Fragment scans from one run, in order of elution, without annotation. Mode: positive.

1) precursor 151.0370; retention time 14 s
mass | INTENSITY
147.040 | 3
146.030 | 30
129.021 | 2
128.021 | 38
124.015 | 7
123.015 | 87
119.040 | 3
118.036 | 55
110.012 | 9
106.005 | 5
105.005 | 100
101.027 | 3
100.026 | 35
96.989 | 10
88.991 | 2
87.994 | 4
86.994 | 52
83.016 | 3
82.015 | 31

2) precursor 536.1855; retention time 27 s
mass | INTENSITY
268.105 | 15
138.050 | 3
137.047 | 62
136.063 | 100

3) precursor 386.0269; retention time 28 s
mass | INTENSITY
340.154 | 18
328.930 | 13
295.014 | 14
274.995 | 16
252.076 | 14
250.101 | 14
206.005 | 16
184.017 | 14
174.038 | 18
159.036 | 13
156.980 | 16
154.920 | 14
137.045 | 55
136.064 | 100
127.030 | 21
119.037 | 20
118.089 | 30
109.104 | 14
109.031 | 19
97.029 | 15
95.063 | 16
88.022 | 43

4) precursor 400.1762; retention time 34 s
mass | INTENSITY
184.075 | 3
138.050 | 5
137.047 | 100
133.081 | 2
132.077 | 19
110.036 | 3
90.056 | 13
86.098 | 2

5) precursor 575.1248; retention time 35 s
mass | INTENSITY
360.023 | 11
350.014 | 9
343.002 | 13
337.722 | 13
333.133 | 8
332.046 | 9
309.039 | 9
307.047 | 69
287.970 | 9
250.104 | 12
211.050 | 8
208.987 | 8
208.887 | 13
201.025 | 10
192.992 | 8
175.005 | 29
162.024 | 9
137.047 | 100
135.045 | 9
132.076 | 23
97.030 | 11
94.066 | 10

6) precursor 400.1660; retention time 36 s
mass | INTENSITY
185.099 | 4
184.074 | 2
138.052 | 8
137.047 | 100
136.064 | 2
133.078 | 3
132.079 | 38
127.036 | 4
126.025 | 3
110.038 | 3
90.057 | 26
86.098 | 3

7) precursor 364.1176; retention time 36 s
mass | INTENSITY
217.068 | 16
162.026 | 12
157.002 | 8
154.045 | 14
153.063 | 9
153.049 | 10
152.059 | 18
137.046 | 81
136.064 | 100
136.024 | 7
135.029 | 14
130.052 | 13
128.049 | 9
116.018 | 19
114.039 | 14
113.001 | 9
100.116 | 8
97.028 | 7
89.006 | 14
88.024 | 8
87.027 | 9
84.045 | 54

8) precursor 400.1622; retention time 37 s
mass | INTENSITY
208.971 | 4
185.102 | 6
138.048 | 7
137.047 | 100
136.063 | 3
132.078 | 57
127.035 | 9
126.026 | 3
110.039 | 5
109.069 | 2
90.056 | 29
86.096 | 3

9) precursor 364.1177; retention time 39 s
mass | INTENSITY
217.063 | 8
207.018 | 6
195.940 | 5
162.020 | 5
154.070 | 7
153.042 | 8
152.057 | 30
138.048 | 6
137.047 | 100
137.025 | 6
136.062 | 12
134.906 | 6
130.052 | 10
116.017 | 25
114.059 | 6
97.013 | 7
89.008 | 12
88.023 | 18
87.027 | 8
86.990 | 8
84.046 | 22
80.052 | 6

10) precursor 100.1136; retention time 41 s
mass | INTENSITY
83.087 | 100
80.974 | 60

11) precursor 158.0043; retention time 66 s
mass | INTENSITY
131.973 | 8
130.067 | 21
125.000 | 5
112.998 | 11
112.967 | 11
111.969 | 8
97.009 | 100

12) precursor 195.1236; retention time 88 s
mass | INTENSITY
195.123 | 35
190.965 | 11
186.039 | 8
174.017 | 14
162.037 | 8
152.969 | 11
149.013 | 8
146.018 | 14
135.045 | 100
133.085 | 7
128.023 | 13
124.081 | 12
123.095 | 14
108.052 | 11
107.052 | 34
86.948 | 5
84.084 | 12

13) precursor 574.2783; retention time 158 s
mass | INTENSITY
553.339 | 16
417.268 | 17
229.092 | 16
201.093 | 20
187.110 | 20
185.077 | 37
184.076 | 100
181.048 | 15
133.100 | 20
129.072 | 28
125.001 | 40
109.066 | 18
105.076 | 29
104.105 | 25
99.049 | 21
98.986 | 32
94.066 | 19
93.070 | 16
91.056 | 44
86.098 | 78
81.070 | 22
79.055 | 61

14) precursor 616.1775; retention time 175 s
mass | INTENSITY
616.178 | 69
614.182 | 5
559.169 | 4
558.167 | 26
557.165 | 75
556.169 | 3
555.166 | 5
500.156 | 6
499.155 | 29
498.150 | 100
497.143 | 36
496.155 | 8
495.144 | 2
484.132 | 5
483.127 | 12
482.120 | 4
468.101 | 2
184.074 | 6
125.001 | 3
104.108 | 2
86.098 | 6

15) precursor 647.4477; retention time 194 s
mass | INTENSITY
616.187 | 5
556.151 | 5
498.145 | 5
497.141 | 4
485.143 | 4
336.225 | 20
335.221 | 100
333.206 | 8
316.030 | 4
229.075 | 4
184.072 | 6
143.087 | 5
122.062 | 4
120.082 | 4
119.086 | 4
112.085 | 5
110.072 | 15
86.098 | 18
85.086 | 6
84.083 | 4
84.047 | 4
81.038 | 6

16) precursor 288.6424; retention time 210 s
mass | INTENSITY
274.017 | 23
256.006 | 100
240.963 | 22
232.949 | 31
214.939 | 88
211.974 | 19
206.937 | 23
205.934 | 28
202.941 | 18
196.939 | 19
188.925 | 50
184.076 | 72
170.916 | 29
165.993 | 17
159.025 | 19
147.087 | 17
140.982 | 16
125.006 | 20
98.987 | 25
93.069 | 14
86.097 | 26
81.070 | 22

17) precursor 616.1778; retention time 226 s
mass | INTENSITY
616.177 | 43
559.177 | 4
558.168 | 22
557.165 | 46
555.164 | 8
543.150 | 3
500.169 | 5
499.151 | 39
498.150 | 100
497.142 | 39
497.060 | 3
496.150 | 9
495.150 | 12
484.125 | 8
483.130 | 14
426.917 | 3
184.078 | 8
149.059 | 3
131.089 | 3
107.085 | 3
86.097 | 13
77.064 | 3

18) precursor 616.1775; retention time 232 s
mass | INTENSITY
616.178 | 46
614.181 | 4
559.171 | 5
558.166 | 25
557.164 | 56
555.171 | 6
541.121 | 4
499.154 | 32
498.154 | 100
497.147 | 32
492.483 | 3
485.127 | 4
484.136 | 9
483.133 | 13
468.106 | 5
283.964 | 8
184.076 | 14
178.119 | 4
135.094 | 4
133.086 | 8
89.063 | 4
86.099 | 5

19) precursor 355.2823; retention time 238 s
mass | INTENSITY
355.282 | 100
339.864 | 8
336.297 | 9
329.214 | 7
318.084 | 8
301.216 | 8
245.026 | 9
233.238 | 12
227.944 | 7
217.053 | 10
201.024 | 10
181.160 | 10
171.002 | 8
150.052 | 8
148.981 | 9
148.089 | 6
147.044 | 7
124.117 | 6
120.085 | 9
106.049 | 7
105.037 | 11
81.072 | 11

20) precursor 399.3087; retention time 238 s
mass | INTENSITY
399.313 | 100
336.099 | 8
327.028 | 12
313.274 | 13
312.078 | 9
311.106 | 10
277.055 | 9
258.238 | 10
256.180 | 11
240.989 | 9
233.124 | 9
218.113 | 10
203.146 | 10
194.030 | 9
164.900 | 8
162.141 | 14
149.011 | 9
140.050 | 12
106.067 | 9
105.070 | 11
85.029 | 8
83.051 | 11

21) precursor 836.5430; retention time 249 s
mass | INTENSITY
777.467 | 3
654.485 | 2
653.475 | 5
185.078 | 7
184.075 | 100
146.983 | 3
125.002 | 14
91.055 | 2
87.101 | 2
86.098 | 32
81.072 | 2

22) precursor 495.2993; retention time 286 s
mass | INTENSITY
493.307 | 32
368.131 | 39
352.819 | 31
324.324 | 26
262.814 | 33
253.141 | 41
252.065 | 39
251.073 | 34
235.172 | 35
214.940 | 37
206.087 | 46
190.120 | 36
185.043 | 27
184.074 | 100
132.081 | 29
128.018 | 46
125.000 | 88
108.058 | 49
104.110 | 54
101.967 | 26
93.073 | 38
86.101 | 60

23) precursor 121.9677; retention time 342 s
mass | INTENSITY
121.968 | 100
107.014 | 18
106.073 | 17
106.026 | 12
98.950 | 28
96.043 | 12
95.059 | 13
93.035 | 6
81.047 | 16
80.944 | 17
80.049 | 28

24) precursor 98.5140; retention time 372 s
mass | INTENSITY
97.010 | 24
96.011 | 64
93.010 | 35
92.947 | 6
90.950 | 17
89.952 | 18
89.002 | 8
88.008 | 6
87.005 | 22
84.005 | 100
83.950 | 3
75.000 | 16
74.940 | 5

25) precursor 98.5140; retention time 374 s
mass | INTENSITY
97.011 | 34
96.011 | 100
95.017 | 12
94.010 | 9
93.011 | 23
91.951 | 9
90.950 | 29
89.951 | 6
87.071 | 5
87.006 | 58
85.005 | 8
84.005 | 78
77.999 | 2
75.002 | 15
74.940 | 4

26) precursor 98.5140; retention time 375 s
mass | INTENSITY
97.012 | 27
96.088 | 3
96.011 | 100
95.012 | 6
93.010 | 20
92.950 | 6
90.950 | 18
89.955 | 4
88.894 | 4
87.006 | 20
84.947 | 7
84.004 | 30
82.997 | 5
78.001 | 7
75.000 | 29
74.939 | 8

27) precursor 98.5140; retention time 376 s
mass | INTENSITY
97.012 | 13
96.011 | 58
95.012 | 17
93.009 | 8
90.948 | 30
89.953 | 11
88.005 | 11
87.007 | 100
84.948 | 9
84.006 | 21
78.002 | 13
74.997 | 13

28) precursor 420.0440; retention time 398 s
mass | INTENSITY
386.449 | 13
350.934 | 16
348.065 | 13
342.944 | 15
333.033 | 13
276.888 | 13
259.011 | 12
217.089 | 12
216.075 | 16
198.048 | 16
191.088 | 14
184.091 | 12
173.093 | 13
172.083 | 24
158.074 | 15
150.980 | 13
149.960 | 16
137.068 | 13
137.048 | 21
136.063 | 100
133.961 | 15
117.970 | 18

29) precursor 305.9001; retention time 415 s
mass | INTENSITY
304.080 | 26
253.882 | 34
243.794 | 17
226.893 | 47
220.889 | 16
220.043 | 21
215.903 | 100
214.896 | 66
213.884 | 56
206.932 | 23
203.008 | 15
201.952 | 20
198.898 | 18
195.874 | 30
180.888 | 41
179.869 | 17
173.867 | 15
163.889 | 18
158.980 | 17
157.007 | 15
123.990 | 17
108.920 | 15

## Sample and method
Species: Mus musculus
Acquired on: maXis
Health: uninfected control
Material: heart tissue
Title: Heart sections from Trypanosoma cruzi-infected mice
